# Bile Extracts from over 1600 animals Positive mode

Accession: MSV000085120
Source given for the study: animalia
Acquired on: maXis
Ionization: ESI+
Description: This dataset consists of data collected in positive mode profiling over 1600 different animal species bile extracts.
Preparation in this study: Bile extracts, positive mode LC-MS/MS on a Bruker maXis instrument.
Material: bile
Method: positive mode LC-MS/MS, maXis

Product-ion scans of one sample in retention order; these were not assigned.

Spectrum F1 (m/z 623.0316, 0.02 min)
HIGH: m/z 540.007 623.032
MID: m/z 393.972 413.976 455.988 475.995 477.988 558.015
LOW: m/z 125.993 204.974 269.939 287.947 289.944 290.925 291.939 329.955 331.954 349.967 351.958 352.945 353.956 373.963 395.965 415.972 457.983 478.987 541.011 559.018

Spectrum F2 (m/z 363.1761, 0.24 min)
HIGH: m/z 273.145 363.175
LOW: m/z 104.993 149.068 153.104 154.114 163.093 181.097 182.103 183.116 186.072 191.081 195.119 202.054 209.092 213.088 214.098 215.100 223.108 227.106 237.130 244.084 244.143 245.150 255.130 272.136 274.144 275.151

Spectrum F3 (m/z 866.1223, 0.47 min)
HIGH: m/z 245.100
MID: m/z 644.014
LOW: m/z 246.096 247.116 466.433 622.027 645.023

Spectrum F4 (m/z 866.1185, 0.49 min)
HIGH: m/z 245.100
MID: m/z 644.013
LOW: m/z 243.093 245.021 246.102 263.117 286.116 400.987 479.070 643.833 645.018

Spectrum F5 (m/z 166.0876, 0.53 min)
HIGH: m/z 103.057 120.082
LOW: m/z 104.059 119.069 120.038 121.087

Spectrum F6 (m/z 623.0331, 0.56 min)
HIGH: m/z 540.005 623.032
MID: m/z 393.971 413.978 455.988 475.993 477.989 558.018
LOW: m/z 125.993 269.936 274.937 287.948 289.945 290.927 291.941 292.920 311.949 329.955 331.953 333.951 351.961 353.953 373.958 395.965 415.975 457.983 478.992 541.010

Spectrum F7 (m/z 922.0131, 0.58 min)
HIGH: m/z 922.020
LOW: m/z 201.085 203.050 245.092 789.989 791.012

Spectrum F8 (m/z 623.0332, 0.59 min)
HIGH: m/z 540.006 623.032
MID: m/z 393.970 415.973 455.986 475.992 477.989 558.016
LOW: m/z 125.992 269.939 274.928 287.947 289.943 290.926 291.934 329.959 331.954 333.949 351.959 353.958 373.960 395.963 411.979 413.974 414.970 457.982 478.989 541.009

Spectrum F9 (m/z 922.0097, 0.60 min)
HIGH: m/z 922.017
LOW: m/z 203.062 677.901

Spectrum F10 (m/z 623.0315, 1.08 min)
HIGH: m/z 540.005 623.031
MID: m/z 393.971 413.977 415.972 455.986 475.993 477.989 558.015
LOW: m/z 125.994 245.937 269.937 287.947 289.939 290.928 329.957 331.953 332.941 333.950 351.959 352.938 353.951 373.962 391.979 395.967 457.985 478.988 541.007

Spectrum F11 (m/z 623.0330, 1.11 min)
HIGH: m/z 540.006 623.032
MID: m/z 393.969 413.977 415.970 455.987 475.995 477.988 558.019
LOW: m/z 269.936 287.948 289.945 290.925 309.954 329.958 331.953 333.947 349.967 351.960 353.955 354.939 373.964 391.977 395.964 457.982 478.984 541.006 559.023

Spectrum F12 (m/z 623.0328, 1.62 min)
HIGH: m/z 540.007 623.030
MID: m/z 393.970 413.974 415.974 455.989 475.993 477.989 558.017
LOW: m/z 245.939 269.938 274.935 287.949 289.944 290.928 291.940 311.951 329.955 331.952 333.951 351.956 353.957 373.966 395.966 457.981 478.986 541.009 559.024

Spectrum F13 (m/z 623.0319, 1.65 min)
HIGH: m/z 540.006 623.033
MID: m/z 393.969 413.976 415.971 455.989 475.993 477.987 558.015
LOW: m/z 125.992 269.938 287.949 289.942 290.005 290.926 291.941 309.951 329.959 331.953 351.958 352.944 353.954 373.964 395.968 457.983 478.992 541.013 559.020

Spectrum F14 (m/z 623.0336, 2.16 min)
HIGH: m/z 540.005 623.033
MID: m/z 393.969 455.986 475.993 477.990 558.016
LOW: m/z 125.993 287.945 289.943 290.924 291.939 292.927 309.954 311.947 329.955 331.954 333.949 351.961 353.954 373.964 391.974 395.970 413.977 415.975 457.981 478.989 541.009

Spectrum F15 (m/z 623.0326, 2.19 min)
HIGH: m/z 540.006 623.033
MID: m/z 393.971 455.990 475.995 477.986 558.015
LOW: m/z 125.992 204.971 274.933 287.946 289.943 290.929 291.929 311.946 331.957 333.950 351.962 353.954 373.964 395.964 413.979 415.971 457.978 478.991 496.004 541.006 559.021

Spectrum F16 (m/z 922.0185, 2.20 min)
HIGH: m/z 922.019
LOW: m/z 211.995 276.021 565.950 677.981 763.932 789.953 789.994

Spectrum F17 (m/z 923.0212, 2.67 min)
HIGH: m/z 301.072
MID: m/z 302.078
LOW: m/z 303.069 789.960 923.014

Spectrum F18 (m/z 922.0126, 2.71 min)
HIGH: m/z 922.015
MID: m/z 301.071
LOW: m/z 139.037 150.062 302.080 790.007

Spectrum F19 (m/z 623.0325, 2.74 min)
HIGH: m/z 540.005 623.032
MID: m/z 331.954 393.971 413.976 415.974 455.988 475.989 477.987 558.016
LOW: m/z 204.973 269.937 287.946 289.943 291.941 311.950 329.959 333.947 351.962 352.944 353.953 373.958 391.972 395.967 457.980 478.984 541.007 559.021

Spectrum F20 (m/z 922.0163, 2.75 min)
HIGH: m/z 922.009
LOW: m/z 300.982 301.072 301.925 657.944 678.753 701.973

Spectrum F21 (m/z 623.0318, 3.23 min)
HIGH: m/z 540.006 623.030
MID: m/z 393.970 413.975 455.986 475.993 477.989 558.018
LOW: m/z 247.935 269.937 274.929 287.948 289.941 290.930 311.946 329.952 331.955 333.950 351.960 353.955 373.958 395.965 411.980 415.972 457.984 478.993 541.005 559.021

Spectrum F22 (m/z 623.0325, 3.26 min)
HIGH: m/z 540.006 623.033
MID: m/z 393.973 415.973 455.989 475.995 477.989 558.012
LOW: m/z 125.994 204.974 287.948 289.944 290.927 291.937 329.958 331.951 333.942 351.957 353.956 373.959 391.979 395.965 413.977 416.962 457.986 478.989 541.007 559.016

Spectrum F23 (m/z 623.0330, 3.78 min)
HIGH: m/z 540.004 623.032
MID: m/z 331.949 393.968 413.974 415.971 455.987 475.993 477.990 558.016
LOW: m/z 125.995 269.937 287.945 289.944 290.926 291.940 311.946 329.957 333.953 351.960 352.946 353.956 373.967 395.966 457.985 478.990 541.011 559.014

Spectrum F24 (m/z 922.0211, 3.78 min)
HIGH: m/z 922.009
LOW: m/z 135.004 261.974

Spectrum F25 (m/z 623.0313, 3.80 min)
HIGH: m/z 540.006 623.031
MID: m/z 393.968 415.971 455.986 475.994 477.988 558.016
LOW: m/z 204.976 245.941 269.939 274.934 287.944 289.941 290.926 309.958 311.948 329.960 331.951 333.944 351.955 353.953 373.962 395.966 413.974 457.978 478.990 541.010

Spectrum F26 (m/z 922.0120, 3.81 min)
HIGH: m/z 922.014
LOW: m/z 272.882 300.908 319.107 320.890 446.879 644.006 828.071

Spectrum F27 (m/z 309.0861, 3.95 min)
HIGH: m/z 263.082
MID: m/z 281.089
LOW: m/z 205.079 206.083 217.083 221.065 232.020 233.074 235.084 236.945 241.141 261.023 263.033 264.083

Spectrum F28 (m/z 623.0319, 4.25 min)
HIGH: m/z 540.006 623.032
MID: m/z 393.971 413.975 455.988 475.992 477.990 558.016
LOW: m/z 269.939 287.948 289.945 290.927 291.937 311.947 329.959 331.954 333.949 351.959 353.956 373.966 415.971 457.983 478.981 541.007 559.020

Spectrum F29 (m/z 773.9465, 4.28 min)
HIGH: m/z 462.265
MID: m/z 337.250 463.269 480.275 498.287
LOW: m/z 319.242 338.255 464.267 465.271 481.280 482.278 499.291 500.288 516.296 517.299

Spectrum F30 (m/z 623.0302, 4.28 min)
HIGH: m/z 540.005 623.032
MID: m/z 393.969 455.988 475.993 477.988 558.017
LOW: m/z 125.995 287.950 289.944 291.935 329.955 331.953 333.948 351.962 353.955 373.966 395.964 413.975 415.972 457.985 478.985 541.006 559.018

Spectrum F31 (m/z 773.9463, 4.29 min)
HIGH: m/z 462.266
MID: m/z 337.251 463.270 480.275 498.286
LOW: m/z 319.242 338.254 464.268 481.279 482.278 499.289 500.287 516.298 517.306

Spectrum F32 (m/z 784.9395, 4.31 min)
HIGH: m/z 462.265 538.278
MID: m/z 337.250 463.268 480.276 498.288 520.269 539.283
LOW: m/z 126.025 148.006 319.241 338.252 395.255 413.260 464.260 465.267 481.285 482.275 484.242 499.288 500.290 502.261 503.258 516.300 521.272 522.270 539.197 540.283

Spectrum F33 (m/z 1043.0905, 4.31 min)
HIGH: m/z 462.264 480.278 498.287 538.281
MID: m/z 481.279 516.298 539.284 1031.596 1032.602
LOW: m/z 413.257 463.273 464.264 480.181 482.270 499.235 499.291 500.223 500.280 517.301 518.293 520.270 538.103 540.276 541.282 1013.573 1031.451 1033.601 1034.603

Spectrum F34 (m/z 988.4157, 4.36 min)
HIGH: m/z 297.084
MID: m/z 473.114
LOW: m/z 298.089 473.040 474.120 475.117

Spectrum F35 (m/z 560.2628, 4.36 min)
HIGH: m/z 560.262
LOW: m/z 142.945 148.008 297.086 331.026 337.254 341.046 349.060 506.224 521.210 524.242 525.230 536.215 554.247 557.239 558.247

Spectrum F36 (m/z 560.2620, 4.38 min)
HIGH: m/z 560.262
LOW: m/z 149.015 337.225 337.258 339.266 425.141 488.232 524.240 525.272 540.215 554.247 555.217 557.247 558.253

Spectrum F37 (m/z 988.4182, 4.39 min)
HIGH: m/z 297.084
MID: m/z 298.089 473.112
LOW: m/z 472.988 474.108 560.251 674.194 717.440

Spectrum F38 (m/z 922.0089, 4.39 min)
HIGH: m/z 922.017
MID: m/z 560.260
LOW: m/z 140.070 301.142 305.113 465.144

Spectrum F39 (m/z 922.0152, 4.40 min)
HIGH: m/z 922.018
LOW: m/z 110.062 403.198 554.246 560.257 561.183 561.260 562.164 565.960 612.269 677.999 705.128 708.120 754.098 790.005 790.909 835.854 892.389

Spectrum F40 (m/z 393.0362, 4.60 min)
HIGH: m/z 295.069 313.075
MID: m/z 314.082
LOW: m/z 105.067 248.090 273.049 273.076 274.088 275.070 279.078 280.047 294.989 296.070 312.080 313.009 337.191 353.919 393.031

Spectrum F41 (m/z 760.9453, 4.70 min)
HIGH: m/z 464.283 522.285
MID: m/z 465.285 486.267 504.274 523.284
LOW: m/z 148.004 175.151 201.165 215.183 339.263 466.276 482.292 483.301 487.267 500.303 505.280 506.272 524.287

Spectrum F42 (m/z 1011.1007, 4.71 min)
HIGH: m/z 464.283 522.285
MID: m/z 465.285 482.295 500.305 523.285
LOW: m/z 462.265 465.181 466.283 480.279 483.250 483.291 484.270 484.297 486.268 487.283 498.276 501.306 504.275 505.260 505.282 520.278 524.232 524.283 999.557 999.606 1000.612 1001.597

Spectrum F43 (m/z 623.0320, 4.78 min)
HIGH: m/z 540.007 623.031
MID: m/z 393.970 413.976 415.973 455.985 475.996 477.990 558.015
LOW: m/z 125.996 204.975 267.939 269.935 274.929 287.947 289.944 311.948 331.952 333.949 349.967 351.963 353.958 373.960 395.969 457.986 478.987 541.011 559.016

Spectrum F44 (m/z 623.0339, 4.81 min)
HIGH: m/z 540.004 623.030
MID: m/z 393.971 455.986 475.993 477.987 558.014
LOW: m/z 125.994 269.937 287.945 289.947 290.928 291.936 311.945 329.960 331.955 333.950 351.962 353.957 373.965 395.964 413.978 415.974 457.988 478.987 540.947 541.011 559.019

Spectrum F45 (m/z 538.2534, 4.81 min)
HIGH: m/z 538.253
MID: m/z 520.238
LOW: m/z 148.003 150.002 192.061 214.022 215.076 318.821 336.934 413.271 459.288 484.182 484.256 486.257 486.290 502.244 503.191 503.246 521.206 521.256 522.217 522.264 536.247

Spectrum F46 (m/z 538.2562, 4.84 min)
HIGH: m/z 538.251
MID: m/z 148.006 520.213
LOW: m/z 96.079 147.969 149.020 159.116 213.171 227.182 229.039 267.216 378.217 395.269 413.272 459.327 484.241 486.251 500.225 502.166 502.235 503.190 503.225 505.223 520.143 521.237 522.316 536.164 536.199

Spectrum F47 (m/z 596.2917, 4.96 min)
HIGH: m/z 596.291
LOW: m/z 148.009 186.026 309.195 344.143 538.248 541.293 542.222 544.323 560.274 563.377 578.268 579.309 580.204 594.291

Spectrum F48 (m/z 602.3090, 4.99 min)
HIGH: m/z 600.296 602.310
LOW: m/z 195.976 225.999 531.203 536.238 538.225 544.255 545.281

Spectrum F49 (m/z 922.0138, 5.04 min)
HIGH: m/z 922.015
LOW: m/z 301.069 545.272 659.283 699.059 774.388 790.014 837.675 858.208

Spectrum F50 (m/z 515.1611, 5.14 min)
HIGH: m/z 297.083
MID: m/z 279.076 298.087
LOW: m/z 126.025 147.128 208.069 209.135 227.176 248.096 277.079 279.023 280.074 319.248 337.246 337.265 462.266 463.275 473.121 497.164 515.167

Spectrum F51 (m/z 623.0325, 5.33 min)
HIGH: m/z 540.006 623.030
MID: m/z 393.970 413.977 455.985 475.994 477.988 558.017
LOW: m/z 125.991 247.933 269.938 287.947 289.947 290.928 291.938 329.957 331.952 332.932 333.951 349.965 351.962 353.955 373.966 415.970 416.958 457.985 478.992 541.013
